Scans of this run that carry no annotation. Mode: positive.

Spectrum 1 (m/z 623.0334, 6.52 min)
#mz | rel. int.
204.9735 | 4.36
247.9323 | 4.11
269.9383 | 4.70
274.9309 | 3.56
287.9465 | 4.79
289.9439 | 7.27
290.9269 | 5.11
291.9398 | 3.40
309.9519 | 4.04
311.9472 | 4.09
329.9576 | 4.43
331.9535 | 11.22
333.9494 | 3.98
349.9634 | 4.25
351.9597 | 7.77
353.9540 | 6.53
373.9673 | 3.68
391.9783 | 3.64
393.9716 | 27.39
395.9662 | 4.43
411.9786 | 3.63
413.9755 | 14.66
415.9711 | 14.02
455.9865 | 22.21
457.9837 | 7.30
475.9939 | 25.98
477.9888 | 40.48
478.9893 | 5.35
540.0059 | 100.00
541.0099 | 12.66
558.0168 | 34.22
559.0245 | 5.92
623.0323 | 95.75

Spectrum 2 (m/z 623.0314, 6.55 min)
#mz | rel. int.
204.9716 | 3.30
245.9368 | 3.54
267.9399 | 3.24
269.9363 | 4.04
274.9324 | 3.54
287.9469 | 6.24
289.9409 | 6.72
290.9279 | 4.89
291.9395 | 3.88
292.9233 | 3.63
309.9496 | 3.69
311.9460 | 4.13
329.9565 | 5.58
331.9523 | 14.32
333.9503 | 5.13
349.9624 | 3.42
351.9598 | 11.25
352.9442 | 3.84
353.9564 | 4.90
373.9626 | 5.04
393.9697 | 23.91
395.9673 | 5.90
413.9770 | 16.80
415.9695 | 13.24
455.9862 | 21.74
457.9826 | 5.77
475.9926 | 23.37
477.9890 | 38.51
478.9873 | 4.87
494.0026 | 3.20
540.0050 | 100.00
541.0073 | 10.76
558.0153 | 35.78
559.0186 | 4.36
623.0311 | 93.55

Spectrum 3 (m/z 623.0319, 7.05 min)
#mz | rel. int.
125.9917 | 5.19
269.9387 | 5.35
287.9486 | 4.75
289.9421 | 8.19
290.9310 | 5.07
291.9375 | 5.33
331.9541 | 15.23
333.9504 | 5.30
349.9634 | 3.74
351.9608 | 9.74
352.9487 | 4.43
353.9546 | 6.04
373.9633 | 4.49
393.9701 | 31.56
395.9668 | 6.49
413.9764 | 20.70
415.9720 | 18.99
416.9615 | 4.01
455.9871 | 19.74
457.9822 | 6.49
475.9933 | 25.82
477.9889 | 44.69
478.9878 | 5.49
540.0065 | 100.00
541.0065 | 13.10
558.0133 | 31.62
559.0203 | 5.26
623.0320 | 96.72

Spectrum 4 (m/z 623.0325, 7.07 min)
#mz | rel. int.
204.9752 | 4.25
245.9389 | 3.23
269.9377 | 4.17
287.9456 | 3.43
289.9448 | 5.37
290.9286 | 5.06
329.9563 | 4.44
331.9544 | 15.62
333.9499 | 3.91
351.9622 | 10.17
353.9557 | 5.70
373.9631 | 4.47
391.9806 | 3.92
393.9708 | 20.62
395.9703 | 3.42
411.9854 | 3.48
413.9778 | 14.49
415.9724 | 12.95
455.9876 | 19.42
457.9845 | 6.58
475.9951 | 19.35
477.9889 | 44.29
478.9899 | 3.98
540.0068 | 100.00
541.0100 | 12.85
558.0178 | 32.29
559.0188 | 4.75
623.0336 | 91.70

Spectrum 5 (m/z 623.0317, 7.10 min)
#mz | rel. int.
125.9919 | 3.47
204.9744 | 3.23
269.9362 | 5.53
287.9476 | 3.88
289.9418 | 7.45
290.9253 | 3.07
291.9379 | 3.33
311.9476 | 3.44
329.9594 | 3.48
331.9537 | 15.08
333.9490 | 5.13
351.9593 | 9.78
352.9453 | 5.70
353.9552 | 6.56
371.9690 | 3.31
393.9702 | 19.51
395.9680 | 5.97
413.9763 | 14.10
415.9722 | 15.83
416.9602 | 3.31
455.9876 | 19.66
457.9813 | 6.49
475.9919 | 22.28
477.9884 | 40.26
478.9856 | 4.06
494.0029 | 3.44
540.0062 | 100.00
541.0084 | 11.99
558.0162 | 28.86
559.0216 | 4.51
602.0229 | 3.24
623.0323 | 91.34

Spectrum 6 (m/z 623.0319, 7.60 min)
#mz | rel. int.
245.9370 | 3.07
269.9383 | 3.77
287.9476 | 5.31
289.9405 | 6.57
290.9250 | 3.70
291.9397 | 5.19
309.9529 | 3.89
311.9485 | 3.87
329.9569 | 3.82
331.9529 | 10.48
349.9628 | 4.21
351.9609 | 10.29
353.9536 | 5.46
371.9680 | 3.18
373.9638 | 5.29
393.9705 | 22.34
395.9666 | 6.05
411.9775 | 3.20
413.9766 | 12.06
415.9724 | 11.60
455.9869 | 23.08
457.9859 | 7.35
475.9923 | 20.52
477.9896 | 36.54
478.9829 | 4.20
540.0057 | 100.00
541.0076 | 11.59
558.0150 | 31.07
559.0211 | 4.25
623.0295 | 83.67

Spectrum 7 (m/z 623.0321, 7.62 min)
#mz | rel. int.
125.9909 | 3.35
269.9373 | 4.07
274.9308 | 3.97
287.9503 | 5.36
289.9437 | 8.60
290.9284 | 3.71
311.9485 | 3.25
329.9575 | 5.88
331.9532 | 11.77
333.9483 | 3.91
351.9604 | 9.77
353.9560 | 4.61
373.9613 | 4.26
393.9695 | 26.28
395.9663 | 5.26
411.9776 | 3.12
413.9767 | 13.36
415.9733 | 12.36
455.9883 | 19.59
457.9857 | 7.78
475.9934 | 23.37
477.9894 | 39.57
478.9901 | 4.80
540.0071 | 100.00
541.0106 | 12.47
558.0179 | 33.88
559.0188 | 3.58
623.0333 | 84.21

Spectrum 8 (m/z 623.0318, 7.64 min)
#mz | rel. int.
125.9925 | 3.51
204.9742 | 3.54
245.9373 | 4.04
269.9365 | 5.55
287.9497 | 5.47
289.9449 | 6.86
290.9254 | 4.37
291.9390 | 4.89
309.9524 | 4.20
311.9464 | 3.58
329.9570 | 4.95
331.9541 | 11.65
333.9501 | 3.71
351.9596 | 11.34
352.9467 | 4.30
353.9583 | 6.77
373.9667 | 7.06
393.9699 | 24.57
395.9669 | 4.39
413.9767 | 16.70
415.9725 | 12.36
455.9867 | 24.06
457.9880 | 6.97
475.9948 | 24.34
477.9890 | 47.74
478.9886 | 3.86
540.0062 | 100.00
541.0060 | 13.03
558.0156 | 36.36
559.0195 | 4.39
623.0317 | 96.96

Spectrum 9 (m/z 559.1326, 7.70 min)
#mz | rel. int.
152.0779 | 6.02
167.0552 | 6.27
172.8978 | 5.85
175.0915 | 5.94
214.0038 | 4.43
223.0658 | 22.74
224.0674 | 11.62
225.0428 | 16.55
226.0612 | 5.02
227.0332 | 5.10
285.0156 | 10.53
286.0067 | 5.77
287.0097 | 17.81
288.0036 | 10.53
297.1189 | 5.77
300.0627 | 12.54
301.0671 | 7.61
355.0689 | 14.05
357.0617 | 21.24
358.0769 | 12.54
456.2941 | 4.77
524.1144 | 4.68
557.3702 | 5.18
559.1307 | 100.00

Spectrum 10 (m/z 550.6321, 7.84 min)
#mz | rel. int.
122.0702 | 6.02
147.1199 | 6.70
149.0219 | 6.11
162.0500 | 10.38
165.0163 | 7.66
193.1154 | 6.30
210.0374 | 6.02
213.1608 | 6.88
235.0886 | 5.82
239.1193 | 5.14
265.1183 | 5.24
299.0659 | 5.53
300.3592 | 6.11
324.1469 | 6.88
493.9902 | 5.62
550.6295 | 100.00

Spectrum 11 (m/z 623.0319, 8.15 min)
#mz | rel. int.
245.9371 | 3.19
248.9794 | 3.17
269.9415 | 3.58
287.9468 | 3.65
289.9433 | 6.71
290.9305 | 4.39
291.9373 | 3.65
309.9534 | 3.98
311.9488 | 3.45
329.9593 | 6.80
331.9544 | 11.78
332.9444 | 3.34
333.9537 | 4.80
349.9649 | 3.32
351.9622 | 7.43
353.9513 | 4.24
373.9637 | 3.74
391.9739 | 3.55
393.9739 | 25.19
394.9763 | 3.53
395.9725 | 5.13
413.9780 | 16.38
415.9758 | 18.83
416.9580 | 3.08
455.9882 | 17.57
456.9938 | 3.69
457.9858 | 8.06
475.9958 | 27.06
477.9896 | 35.11
478.9920 | 3.32
540.0082 | 100.00
541.0110 | 11.96
558.0180 | 33.61
559.0225 | 3.17
623.0338 | 90.17

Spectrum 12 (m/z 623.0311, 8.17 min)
#mz | rel. int.
125.9928 | 4.92
204.9727 | 4.87
245.9350 | 3.10
247.9312 | 3.10
248.9774 | 5.01
268.9867 | 3.17
269.9359 | 4.36
274.9285 | 4.74
287.9472 | 4.94
289.9417 | 9.46
290.9257 | 4.56
309.9479 | 3.03
311.9500 | 4.26
329.9579 | 4.25
331.9529 | 14.01
333.9435 | 3.16
351.9608 | 10.14
353.9558 | 5.70
373.9644 | 3.43
393.9693 | 26.43
395.9655 | 4.42
413.9778 | 19.13
414.9707 | 3.23
415.9723 | 14.39
455.9862 | 18.42
457.9843 | 6.63
475.9925 | 24.89
477.9893 | 43.51
478.9866 | 5.11
540.0051 | 100.00
541.0064 | 12.98
558.0165 | 38.22
623.0315 | 91.27

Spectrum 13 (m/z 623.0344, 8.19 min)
#mz | rel. int.
125.9924 | 3.43
245.9363 | 5.03
269.9331 | 5.08
287.9490 | 3.97
289.9411 | 6.56
290.9321 | 3.74
291.9391 | 5.67
292.9251 | 3.55
309.9505 | 3.38
329.9579 | 4.60
331.9555 | 12.06
351.9606 | 13.17
352.9470 | 3.38
353.9557 | 8.27
371.9689 | 5.15
373.9653 | 5.92
393.9711 | 24.23
413.9792 | 13.65
415.9729 | 16.03
416.9673 | 3.84
455.9895 | 21.27
457.9848 | 7.38
475.9965 | 20.66
477.9922 | 41.17
478.9944 | 5.90
540.0083 | 100.00
541.0135 | 11.57
558.0208 | 35.33
559.0248 | 3.94
623.0341 | 92.29

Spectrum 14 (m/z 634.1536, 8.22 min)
#mz | rel. int.
135.0460 | 19.91
145.1017 | 12.55
167.0571 | 13.42
189.1630 | 12.77
191.1761 | 14.71
207.1366 | 17.31
216.0898 | 12.33
217.1177 | 16.23
223.0619 | 18.82
224.0655 | 19.91
225.0397 | 43.29
228.0444 | 15.15
232.2131 | 13.42
234.1460 | 17.74
262.1373 | 12.33
268.0047 | 17.31
269.2418 | 19.48
287.0185 | 15.15
291.1495 | 12.98
292.1670 | 18.18
300.0704 | 20.98
301.0725 | 18.61
303.0551 | 13.42
304.0191 | 13.42
304.1995 | 15.37
356.0592 | 12.33
357.0793 | 30.52
358.0626 | 26.39
361.0285 | 19.91
362.0152 | 19.27
368.1877 | 15.58
372.1006 | 16.02
375.3469 | 18.39
451.1015 | 17.10
528.3818 | 13.20
634.1587 | 100.00

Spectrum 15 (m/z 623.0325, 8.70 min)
#mz | rel. int.
125.9912 | 3.84
204.9758 | 4.48
269.9370 | 3.72
287.9486 | 4.97
289.9423 | 6.55
290.9285 | 4.68
291.9397 | 5.15
309.9495 | 3.92
329.9590 | 4.28
331.9551 | 13.11
333.9473 | 4.30
349.9657 | 4.17
351.9608 | 9.89
352.9409 | 3.88
353.9544 | 6.21
373.9654 | 4.92
393.9708 | 24.77
395.9671 | 5.12
413.9786 | 15.76
415.9731 | 18.49
455.9886 | 23.15
457.9817 | 6.85
475.9942 | 25.85
477.9899 | 42.16
478.9909 | 6.09
494.0012 | 3.79
540.0065 | 96.27
541.0095 | 11.32
558.0184 | 35.50
559.0233 | 4.24
602.0231 | 4.27
623.0320 | 100.00

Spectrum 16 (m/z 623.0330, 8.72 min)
#mz | rel. int.
204.9729 | 3.49
245.9346 | 3.65
248.9801 | 3.07
269.9403 | 3.67
274.9358 | 4.52
287.9476 | 3.01
289.9443 | 7.69
290.9267 | 3.97
291.9401 | 4.78
309.9534 | 3.40
311.9482 | 3.65
329.9585 | 5.02
331.9518 | 10.59
333.9474 | 3.85
351.9604 | 7.18
353.9565 | 4.05
373.9651 | 3.82
393.9714 | 26.63
395.9675 | 4.13
411.9785 | 3.34
413.9774 | 17.04
415.9745 | 15.47
455.9891 | 21.75
457.9832 | 9.27
475.9937 | 23.76
477.9893 | 37.29
478.9884 | 4.18
540.0065 | 100.00
541.0073 | 11.64
558.0156 | 35.30
559.0172 | 4.21
623.0312 | 85.17

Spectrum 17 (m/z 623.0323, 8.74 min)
#mz | rel. int.
245.9363 | 3.29
269.9370 | 5.02
287.9481 | 4.39
289.9444 | 5.02
290.9277 | 4.12
291.9416 | 4.10
292.9306 | 3.29
309.9534 | 3.55
329.9611 | 4.15
331.9559 | 11.30
333.9484 | 4.81
351.9618 | 8.96
353.9559 | 4.71
373.9688 | 3.80
393.9714 | 25.64
395.9662 | 5.46
413.9772 | 15.71
415.9726 | 12.09
416.9610 | 3.57
455.9892 | 22.77
457.9856 | 8.26
475.9950 | 26.16
477.9899 | 40.30
478.9889 | 4.78
540.0070 | 100.00
541.0095 | 12.06
558.0181 | 28.44
559.0179 | 4.14
623.0350 | 91.54

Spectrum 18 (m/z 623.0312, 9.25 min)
#mz | rel. int.
168.0017 | 5.74
204.9758 | 4.96
267.9434 | 5.12
269.9336 | 4.41
287.9471 | 7.17
289.9432 | 8.73
290.9254 | 4.61
291.9396 | 6.40
311.9461 | 4.96
331.9536 | 13.41
333.9503 | 3.87
351.9591 | 8.09
352.9448 | 4.50
353.9520 | 5.24
373.9687 | 5.17
393.9687 | 27.74
395.9646 | 5.29
413.9772 | 17.30
415.9713 | 11.97
416.9636 | 4.03
455.9862 | 21.76
457.9868 | 4.73
475.9930 | 28.03
477.9886 | 42.40
478.9880 | 5.19
540.0031 | 95.99
541.0063 | 12.12
558.0161 | 33.96
623.0306 | 100.00

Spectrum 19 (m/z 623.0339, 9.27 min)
#mz | rel. int.
125.9945 | 3.25
204.9737 | 3.81
269.9351 | 4.94
287.9480 | 5.20
289.9423 | 7.90
290.9272 | 7.13
292.9222 | 3.89
309.9481 | 5.25
311.9499 | 6.35
329.9593 | 4.91
331.9525 | 12.18
333.9496 | 5.29
349.9636 | 4.04
351.9590 | 12.16
352.9417 | 3.50
353.9483 | 3.87
354.9406 | 3.17
371.9743 | 4.21
373.9611 | 4.31
393.9699 | 19.77
395.9705 | 4.77
411.9854 | 3.48
413.9761 | 16.80
415.9725 | 13.75
416.9630 | 3.66
455.9890 | 20.64
457.9806 | 6.56
475.9969 | 26.82
476.9947 | 3.47
477.9883 | 35.99
478.9888 | 4.82
540.0058 | 100.00
541.0070 | 12.40
558.0153 | 35.02
559.0127 | 3.95
623.0333 | 87.23

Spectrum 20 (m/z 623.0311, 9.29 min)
#mz | rel. int.
204.9772 | 3.79
245.9380 | 3.03
267.9414 | 5.68
269.9359 | 4.51
287.9452 | 6.60
289.9442 | 10.21
290.9244 | 5.74
291.9405 | 5.23
309.9517 | 3.00
311.9450 | 3.81
329.9647 | 4.16
331.9565 | 9.69
333.9491 | 4.72
349.9652 | 3.35
351.9592 | 9.24
353.9590 | 6.76
371.9662 | 3.28
373.9628 | 5.19
393.9697 | 23.95
395.9643 | 3.04
413.9780 | 16.72
414.9806 | 3.23
415.9741 | 12.75
455.9872 | 19.46
457.9856 | 6.20
475.9937 | 27.54
477.9888 | 41.94
478.9930 | 3.01
540.0072 | 100.00
541.0095 | 13.43
542.0050 | 3.20
558.0177 | 34.99
559.0192 | 3.03
623.0341 | 76.72

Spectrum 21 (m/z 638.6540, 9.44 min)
#mz | rel. int.
113.0981 | 4.34
127.0719 | 3.46
147.1215 | 4.59
149.0938 | 4.65
154.1190 | 4.71
175.1062 | 3.52
179.0736 | 4.46
183.1439 | 4.34
233.1502 | 3.33
249.1608 | 3.33
281.2940 | 5.28
282.2799 | 7.67
299.3176 | 3.65
309.3231 | 23.75
310.3106 | 100.00
311.3120 | 11.38
327.3372 | 34.89
328.3432 | 16.28
348.1236 | 3.46
463.2418 | 3.33
593.6053 | 3.71
594.5901 | 7.48

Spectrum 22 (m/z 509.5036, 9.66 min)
#mz | rel. int.
125.0987 | 7.39
176.0592 | 5.39
181.0979 | 8.98
225.2318 | 7.18
226.2184 | 22.75
243.2429 | 6.59
254.2478 | 49.00
255.2466 | 8.08
271.2766 | 8.08
276.8756 | 8.88
280.1292 | 5.69
282.2800 | 100.00
283.2818 | 31.64
299.3072 | 16.27
300.3147 | 5.39
310.3190 | 9.68
509.5111 | 5.99

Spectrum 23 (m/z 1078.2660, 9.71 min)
#mz | rel. int.
167.0545 | 31.47
169.0506 | 11.12
223.0635 | 19.32
225.0416 | 10.02
239.0950 | 30.76
240.0957 | 13.32
285.0108 | 21.79
287.0049 | 12.87
297.0843 | 14.22
299.0623 | 52.29
300.0640 | 36.96
301.0602 | 22.75
355.0696 | 100.00
356.0688 | 97.22
357.0720 | 68.31
358.0709 | 34.96
359.0326 | 36.21
360.0301 | 28.56
361.0301 | 29.03
362.0232 | 11.63
371.1014 | 95.07
372.1007 | 48.02
373.0986 | 37.70
374.0875 | 23.79
375.0846 | 12.93
415.0366 | 12.15
417.0335 | 11.51
429.0886 | 34.13
430.0856 | 24.95
431.0854 | 57.96
445.1237 | 23.54
446.1216 | 20.81
447.1167 | 26.44
448.1156 | 17.38
504.1147 | 10.80
1078.2615 | 64.70

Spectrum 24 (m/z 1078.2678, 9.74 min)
#mz | rel. int.
167.0545 | 16.03
223.0659 | 35.79
224.0639 | 20.47
239.0941 | 23.39
281.0569 | 9.47
285.0065 | 15.09
286.0103 | 11.87
286.9999 | 11.40
297.0869 | 8.42
299.0626 | 68.75
300.0603 | 30.05
301.0586 | 43.04
303.0203 | 9.01
355.0703 | 93.80
356.0707 | 63.04
357.0682 | 100.00
358.0646 | 19.95
359.0295 | 59.57
360.0276 | 27.49
361.0240 | 21.23
362.0222 | 9.88
371.1003 | 63.67
372.1024 | 56.74
373.0959 | 53.22
374.0958 | 17.83
375.0811 | 14.15
429.0869 | 56.45
430.0964 | 16.55
431.0901 | 30.64
432.0829 | 16.49
445.1229 | 21.88
446.1192 | 23.28
447.1225 | 17.31
448.1128 | 8.13
505.0977 | 11.69
1078.2605 | 74.51

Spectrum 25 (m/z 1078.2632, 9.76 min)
#mz | rel. int.
169.0546 | 8.08
223.0630 | 18.24
239.0959 | 14.47
240.0930 | 10.75
285.0103 | 9.12
299.0624 | 51.03
300.0642 | 24.62
301.0624 | 24.23
303.0148 | 12.45
343.0038 | 9.51
355.0692 | 100.00
356.0703 | 65.67
357.0673 | 65.33
358.0678 | 27.95
359.0253 | 44.43
360.0324 | 30.03
361.0277 | 38.82
362.0264 | 14.33
371.1004 | 64.50
372.0991 | 33.03
373.0956 | 51.46
374.0941 | 13.68
375.0850 | 13.75
416.0388 | 8.47
418.9924 | 7.56
429.0915 | 24.50
430.0937 | 27.17
431.0843 | 23.84
432.0823 | 13.49
445.1186 | 19.54
446.1208 | 10.55
447.1117 | 16.87
448.1062 | 11.47
449.1114 | 8.47
504.1028 | 11.14
1078.2618 | 50.83

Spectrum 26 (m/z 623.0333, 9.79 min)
#mz | rel. int.
123.9925 | 4.51
229.9225 | 5.56
245.9384 | 10.71
269.9370 | 7.66
287.9464 | 12.77
289.9361 | 5.94
290.0119 | 4.81
290.9338 | 5.37
310.9881 | 4.85
311.9487 | 5.75
331.9497 | 21.90
332.9460 | 4.58
333.9478 | 6.65
349.9626 | 4.25
351.9601 | 14.31
352.9348 | 7.74
353.9531 | 9.32
391.9767 | 7.25
393.9706 | 22.83
395.9635 | 7.48
413.9762 | 12.66
414.9627 | 5.34
415.9763 | 14.42
455.9816 | 25.58
457.9827 | 10.52
475.9955 | 35.72
476.9833 | 4.73
477.9864 | 47.27
478.9902 | 5.82
540.0024 | 100.00
541.0050 | 8.57
558.0146 | 37.64
560.0352 | 5.07
602.0251 | 5.07
621.4075 | 5.11
623.0317 | 77.74

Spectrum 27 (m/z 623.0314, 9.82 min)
#mz | rel. int.
125.9920 | 7.35
145.0179 | 5.43
204.9769 | 4.94
269.9353 | 9.41
270.9799 | 4.11
274.9290 | 5.43
288.9977 | 4.42
289.9460 | 9.01
290.9291 | 7.31
292.9185 | 5.91
309.9545 | 7.92
311.0040 | 6.08
329.9600 | 8.97
330.9605 | 4.51
331.9586 | 5.69
336.9506 | 5.12
351.9628 | 6.61
352.0265 | 5.52
373.9726 | 7.75
393.9750 | 19.87
395.9677 | 5.16
411.9946 | 4.03
413.9764 | 15.01
414.9658 | 4.73
415.9706 | 21.71
455.9909 | 30.15
456.9969 | 6.87
457.9823 | 6.39
475.9925 | 27.17
477.9896 | 38.36
478.9766 | 5.69
520.0004 | 4.33
540.0084 | 100.00
541.0175 | 15.62
558.0157 | 35.80
623.0314 | 78.44

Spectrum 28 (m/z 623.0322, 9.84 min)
#mz | rel. int.
206.9699 | 5.70
208.9718 | 4.14
226.9725 | 6.69
245.9333 | 11.44
269.9412 | 6.30
289.9457 | 6.13
290.0085 | 6.25
291.0189 | 4.31
309.9524 | 8.11
311.9452 | 8.98
329.9490 | 5.82
331.9532 | 8.85
333.9506 | 11.52
351.9524 | 13.50
353.9576 | 5.26
371.9718 | 6.73
373.9601 | 4.18
391.9652 | 5.22
393.9691 | 26.97
394.9711 | 5.82
411.9804 | 5.31
413.9850 | 21.70
414.9656 | 11.69
415.9690 | 11.13
455.9919 | 27.09
456.9879 | 4.61
457.9874 | 11.56
475.9948 | 25.89
477.9912 | 31.28
494.0043 | 9.36
496.0042 | 5.61
540.0038 | 95.32
541.0009 | 10.05
558.0186 | 24.02
559.0205 | 4.61
623.0298 | 100.00

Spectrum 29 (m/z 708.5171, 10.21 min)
#mz | rel. int.
123.1228 | 7.13
169.0840 | 4.39
207.1023 | 4.86
219.1736 | 4.39
292.1584 | 4.94
297.0643 | 4.86
308.2255 | 4.86
325.3207 | 8.94
343.2668 | 4.47
363.1740 | 5.49
383.1411 | 9.17
384.1631 | 4.47
439.2097 | 14.66
440.2169 | 5.02
453.3409 | 6.35
495.2655 | 82.37
496.2696 | 26.95
497.2715 | 8.07
551.3312 | 93.02
552.3248 | 27.03
607.3867 | 100.00
608.3728 | 19.75
608.9900 | 4.39
609.4034 | 13.48
663.4520 | 41.92
664.4515 | 18.33
665.4707 | 6.19

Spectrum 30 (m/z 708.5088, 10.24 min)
#mz | rel. int.
383.1429 | 3.52
439.2029 | 19.43
440.2086 | 6.00
495.2644 | 85.35
496.2681 | 20.54
497.2678 | 7.47
551.3281 | 100.00
552.3291 | 37.48
553.3288 | 8.14
607.3930 | 81.35
608.3926 | 35.52
609.3995 | 6.56
663.4557 | 54.59
664.4623 | 19.71
665.4542 | 4.60

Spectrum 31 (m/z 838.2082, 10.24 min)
#mz | rel. int.
167.0556 | 39.82
168.0568 | 12.77
169.0550 | 15.31
221.0852 | 15.21
225.0443 | 25.49
226.0431 | 13.07
227.0447 | 14.69
239.0966 | 76.90
240.0971 | 40.06
241.0912 | 39.87
242.0955 | 11.33
281.0508 | 11.21
285.0065 | 11.51
286.0134 | 9.92
287.0092 | 9.38
299.0638 | 71.48
300.0654 | 39.48
301.0620 | 58.30
302.0610 | 17.85
355.0719 | 80.08
356.0731 | 68.36
357.0693 | 100.00
358.0671 | 33.69
359.0311 | 23.61
359.0702 | 13.28
360.0305 | 26.34
361.0279 | 32.69
375.0828 | 10.82
415.0421 | 14.73
416.0346 | 9.22
417.0357 | 17.93
418.0361 | 14.59
419.9995 | 9.10
420.9920 | 9.96
431.0867 | 16.36
838.1995 | 35.79

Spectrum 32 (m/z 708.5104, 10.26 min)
#mz | rel. int.
383.1389 | 5.03
439.2031 | 23.50
440.2063 | 3.91
495.2639 | 94.78
496.2682 | 25.85
497.2721 | 7.34
551.3284 | 100.00
552.3303 | 35.13
553.3352 | 10.35
607.3902 | 78.61
608.3934 | 33.67
609.3926 | 8.14
663.4528 | 49.54
664.4565 | 20.57
665.4598 | 5.37

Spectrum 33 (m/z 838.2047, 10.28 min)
#mz | rel. int.
149.0450 | 9.89
167.0555 | 37.70
168.0572 | 10.74
169.0519 | 14.17
221.0837 | 10.69
225.0423 | 28.30
226.0428 | 11.11
227.0393 | 16.15
239.0946 | 77.15
240.0952 | 44.92
241.0933 | 30.88
285.0108 | 15.45
286.0109 | 12.76
287.0072 | 10.52
299.0624 | 72.90
300.0618 | 44.26
301.0599 | 62.11
302.0600 | 18.32
355.0689 | 73.24
356.0704 | 61.77
357.0678 | 100.00
358.0664 | 31.88
359.0285 | 21.17
359.0685 | 13.27
360.0302 | 19.75
361.0279 | 22.61
373.0781 | 11.09
374.0793 | 11.30
375.0788 | 10.52
415.0358 | 10.00
416.0372 | 11.36
417.0345 | 18.19
418.0356 | 9.75
431.0871 | 14.70
432.0847 | 10.46
838.1977 | 39.38

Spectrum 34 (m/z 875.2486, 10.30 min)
#mz | rel. int.
149.0450 | 6.99
167.0547 | 34.47
221.0823 | 9.95
225.0424 | 10.09
226.0409 | 3.56
227.0373 | 3.26
239.0951 | 46.66
240.0957 | 12.11
241.0917 | 4.64
281.0503 | 10.13
282.0503 | 3.10
285.0081 | 11.95
286.0108 | 3.77
295.1035 | 5.20
299.0606 | 64.89
300.0611 | 15.93
301.0642 | 9.95
303.0164 | 5.95
344.9771 | 4.04
355.0694 | 100.00
356.0696 | 35.13
357.0652 | 18.92
358.0684 | 5.97
359.0271 | 20.95
360.0262 | 8.32
373.0811 | 9.15
415.0355 | 17.30
416.0401 | 3.79
417.0341 | 3.45
418.9937 | 7.79
419.9967 | 3.24
429.0852 | 5.33
430.0903 | 6.59
431.0816 | 4.04
504.1056 | 3.04
593.2667 | 4.41

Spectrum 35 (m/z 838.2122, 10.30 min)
#mz | rel. int.
149.0446 | 15.75
167.0546 | 51.17
168.0572 | 21.95
169.0536 | 12.59
221.0849 | 15.84
225.0423 | 33.03
226.0433 | 13.71
227.0384 | 15.27
239.0948 | 90.97
240.0958 | 32.76
241.0914 | 39.60
281.0502 | 10.43
285.0099 | 18.79
286.0099 | 11.61
299.0604 | 77.00
300.0629 | 51.37
301.0584 | 51.95
302.0589 | 17.53
346.9754 | 11.57
355.0691 | 89.45
356.0698 | 60.25
357.0670 | 100.00
358.0671 | 44.75
359.0276 | 26.03
359.0641 | 14.47
360.0284 | 18.85
361.0243 | 31.03
362.0247 | 12.54
373.0772 | 10.95
375.0804 | 13.54
415.0348 | 13.72
416.0345 | 11.44
417.0346 | 20.09
420.9904 | 16.00
431.0871 | 11.92
505.1051 | 10.57

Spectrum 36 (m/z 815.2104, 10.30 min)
#mz | rel. int.
147.0666 | 10.91
149.0435 | 5.45
167.0550 | 33.96
168.0578 | 4.21
169.0517 | 5.72
207.0272 | 4.70
221.0838 | 10.28
225.0406 | 35.21
226.0428 | 13.78
239.0940 | 55.66
240.0935 | 9.13
241.0897 | 4.30
268.9852 | 4.57
281.0478 | 18.04
285.0116 | 25.05
286.0113 | 5.63
299.0632 | 74.71
300.0602 | 14.27
301.0665 | 10.86
303.0232 | 16.17
344.9765 | 12.23
355.0685 | 100.00
356.0685 | 45.80
357.0675 | 17.64
359.0273 | 30.18
360.0257 | 7.76
373.0779 | 17.11
374.0840 | 5.10
400.9883 | 4.92
415.0363 | 10.91
416.0432 | 6.96
417.0208 | 4.08
418.9918 | 14.49
419.9886 | 5.81
429.0937 | 6.65
430.0884 | 4.34

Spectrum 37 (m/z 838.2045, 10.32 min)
#mz | rel. int.
167.0538 | 52.73
168.0560 | 16.71
169.0531 | 14.66
225.0420 | 32.62
226.0427 | 14.73
227.0405 | 12.71
239.0937 | 74.71
240.0951 | 36.91
241.0923 | 41.53
242.0930 | 10.03
285.0076 | 20.43
286.0108 | 10.94
287.0077 | 16.75
299.0614 | 76.42
300.0624 | 57.96
301.0584 | 61.33
302.0572 | 15.94
303.0198 | 10.83
355.0686 | 98.24
356.0688 | 86.33
357.0679 | 100.00
358.0664 | 33.03
359.0263 | 27.37
359.0635 | 17.07
360.0291 | 29.71
361.0254 | 45.92
362.0270 | 12.74
375.0792 | 10.24
415.0336 | 16.03
416.0385 | 10.05
417.0341 | 22.68
418.0358 | 11.17
420.9928 | 13.31
429.0863 | 10.12
431.0845 | 11.28
838.1926 | 50.20

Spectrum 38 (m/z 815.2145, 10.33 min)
#mz | rel. int.
149.0450 | 8.23
167.0548 | 42.94
221.0879 | 6.16
225.0428 | 31.57
239.0947 | 82.03
240.0994 | 19.29
241.0968 | 18.12
266.0776 | 5.95
267.0000 | 4.62
268.9817 | 10.36
281.0503 | 16.69
285.0096 | 24.98
286.0083 | 16.63
287.0061 | 7.70
299.0604 | 100.00
300.0631 | 13.44
301.0576 | 14.14
303.0205 | 23.33
305.0152 | 4.41
341.0104 | 5.31
343.0124 | 7.17
344.9762 | 15.83
355.0718 | 88.82
356.0678 | 27.15
357.0683 | 17.69
359.0264 | 37.72
360.0328 | 17.59
361.0203 | 6.11
369.1272 | 4.73
373.0797 | 13.39
374.0750 | 7.39
415.0419 | 15.31
416.0415 | 5.15
418.9930 | 17.96
429.0860 | 4.36
489.0587 | 7.17

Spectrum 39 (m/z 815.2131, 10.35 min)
#mz | rel. int.
149.0445 | 8.39
167.0570 | 42.97
168.0554 | 7.34
221.0840 | 11.26
222.0989 | 5.75
225.0397 | 36.43
226.0443 | 7.04
227.0396 | 6.06
239.0950 | 80.18
240.0993 | 28.39
241.0925 | 7.10
281.0487 | 16.77
283.0303 | 5.57
285.0080 | 31.32
287.0084 | 10.65
299.0622 | 87.26
300.0599 | 30.05
301.0634 | 11.81
303.0168 | 11.14
304.0242 | 6.37
305.0178 | 7.34
344.9748 | 14.01
345.9772 | 8.14
355.0687 | 100.00
356.0651 | 31.52
357.0770 | 12.24
359.0277 | 64.79
360.0324 | 16.53
361.0236 | 7.65
373.0814 | 15.60
374.0824 | 5.51
415.0363 | 25.22
416.0480 | 8.87
418.9943 | 31.57
420.0047 | 7.46
433.0463 | 9.18

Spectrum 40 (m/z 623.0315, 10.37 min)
#mz | rel. int.
131.0055 | 8.03
142.0034 | 6.19
167.9988 | 6.95
185.9809 | 10.64
187.0882 | 7.38
212.9083 | 6.19
247.9333 | 6.95
248.9850 | 6.51
267.9337 | 11.62
270.0039 | 7.38
280.9829 | 8.25
289.9458 | 15.53
292.9261 | 10.10
297.1741 | 9.01
330.9389 | 9.12
332.9495 | 10.86
351.9635 | 21.06
352.9434 | 7.38
353.9492 | 8.14
393.9756 | 11.40
396.9502 | 7.17
411.9865 | 8.58
413.9911 | 8.90
415.9781 | 11.62
416.9558 | 21.27
429.9809 | 6.41
455.9898 | 37.02
457.9836 | 13.25
475.9932 | 21.94
476.9940 | 7.82
477.9962 | 32.14
495.9937 | 13.03
540.0065 | 100.00
541.0091 | 19.66
558.0170 | 43.96
623.0350 | 87.22

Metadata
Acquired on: maXis
Run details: material: standard mix: sulfamethazine, sulfamethizole, sulfachloropyridazine, sulfadimethoxine, amitriptyline, coumarin; method: C18 reversed phase LC, maXis Q-TOF, ESI positive; run type: standard; extract: methanol (100%)
Title: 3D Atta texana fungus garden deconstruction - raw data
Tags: Atta texana, Fungus-growing Atta texana
Repository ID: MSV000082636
